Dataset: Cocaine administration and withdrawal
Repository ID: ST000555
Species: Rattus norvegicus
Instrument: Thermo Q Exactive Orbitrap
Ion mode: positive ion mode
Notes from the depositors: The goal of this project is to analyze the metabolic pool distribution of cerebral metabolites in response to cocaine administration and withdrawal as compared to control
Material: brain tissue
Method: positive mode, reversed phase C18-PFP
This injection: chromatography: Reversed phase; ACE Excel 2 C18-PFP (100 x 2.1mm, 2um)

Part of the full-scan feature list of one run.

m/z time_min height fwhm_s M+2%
468.5 2.88 1.0e5 3 -
529.1 2.88 7.0e4 3 -
821.6 2.88 5.2e4 5 -
645.1 2.88 4.4e4 2 -
679.7 2.88 3.8e4 2 -
936.4 2.88 3.7e4 3 -
517.5 2.88 2.9e4 4 -
534.9 2.89 4.7e4 3 -
894.6 2.89 4.6e4 2 -
687.8 2.89 4.5e4 7 -
768.4 2.89 4.1e4 2 -
617.7 2.89 3.7e4 3 -
375.2 2.90 1.3e5 3 -
617.3 2.90 5.6e4 4 -
275.4 2.90 5.2e4 2 -
875.7 2.90 5.1e4 5 -
900.4 2.90 4.7e4 4 -
938.5 2.90 4.5e4 5 -
374.1 2.90 3.9e4 3 -
775.8 2.90 3.9e4 2 -
935.4 2.90 3.8e4 3 -
937.0 2.90 3.7e4 3 -
984.8 2.90 3.7e4 3 -
413.9 2.90 3.6e4 3 -
955.3 2.90 3.5e4 1 -
974.3 2.90 3.4e4 4 -
967.0 2.90 3.1e4 4 -
274.4 2.90 3.0e4 3 -
914.3 2.90 2.8e4 10 -
439.9 2.90 1.1e5 1 -
490.6 2.90 9.9e4 2 -
486.7 2.90 9.3e4 2 -
953.2 2.90 8.8e4 2 -
831.4 2.90 8.6e4 3 -
849.9 2.90 5.4e4 1 -
454.1 2.90 4.4e4 3 -
937.7 2.90 3.7e4 5 -
987.2 2.90 3.6e4 2 -
866.9 2.90 3.4e4 7 -
886.4 2.90 3.4e4 1 -
858.6 2.90 3.4e4 8 -
735.2 2.90 3.1e4 5 -
962.7 2.90 2.9e4 2 -
440.8 2.91 1.1e5 2 -
820.2 2.91 1.1e5 2 -
755.7 2.91 9.2e4 4 -
727.0 2.91 8.9e4 2 -
438.9 2.91 8.7e4 2 -
865.4 2.91 8.5e4 3 -
810.4 2.91 7.7e4 3 -
926.8 2.91 6.7e4 3 -
946.4 2.91 6.2e4 2 -
748.2 2.91 5.2e4 2 -
891.7 2.91 5.1e4 4 -
914.8 2.91 3.8e4 3 -
676.2 2.91 3.6e4 2 -
949.5 2.91 3.3e4 4 -
932.7 2.91 3.2e4 4 -
952.3 2.91 2.8e4 3 -
689.8 2.92 8.6e4 2 -
972.0 2.92 5.5e4 2 -
840.3 2.92 4.2e4 7 -
701.1 2.92 3.4e4 9 -
896.3 2.92 3.0e4 2 -
647.6 2.92 1.2e5 3 -
513.8 2.92 1.2e5 2 -
740.6 2.92 8.3e4 2 -
612.8 2.92 7.8e4 2 -
973.9 2.92 7.4e4 5 -
142.2 2.92 6.6e4 2 -
875.2 2.92 6.1e4 3 -
614.9 2.92 5.5e4 4 -
997.0 2.92 5.5e4 2 -
704.6 2.92 5.4e4 4 -
924.6 2.92 5.3e4 3 -
588.0 2.92 5.0e4 4 -
807.5 2.92 4.9e4 4 -
833.7 2.92 4.4e4 2 -
879.6 2.92 4.2e4 3 -
737.5 2.92 3.9e4 4 -
813.3 2.92 3.9e4 3 -
885.1 2.92 3.7e4 2 -
939.6 2.92 3.7e4 3 -
919.4 2.92 3.5e4 6 -
772.4 2.92 3.2e4 4 -
666.1 2.92 3.2e4 4 -
999.6 2.92 3.1e4 2 -
706.6 2.93 9.4e4 2 -
855.6 2.93 9.0e4 4 -
934.4 2.93 8.5e4 2 -
752.4 2.93 8.5e4 2 -
739.9 2.93 7.7e4 3 -
751.5 2.93 6.9e4 3 -
883.0 2.93 6.6e4 3 -
705.5 2.93 5.7e4 3 -
890.3 2.93 5.7e4 5 -
762.4 2.93 5.4e4 4 -
749.9 2.93 5.3e4 2 -
715.1 2.93 5.1e4 2 -
745.1 2.93 4.6e4 4 -
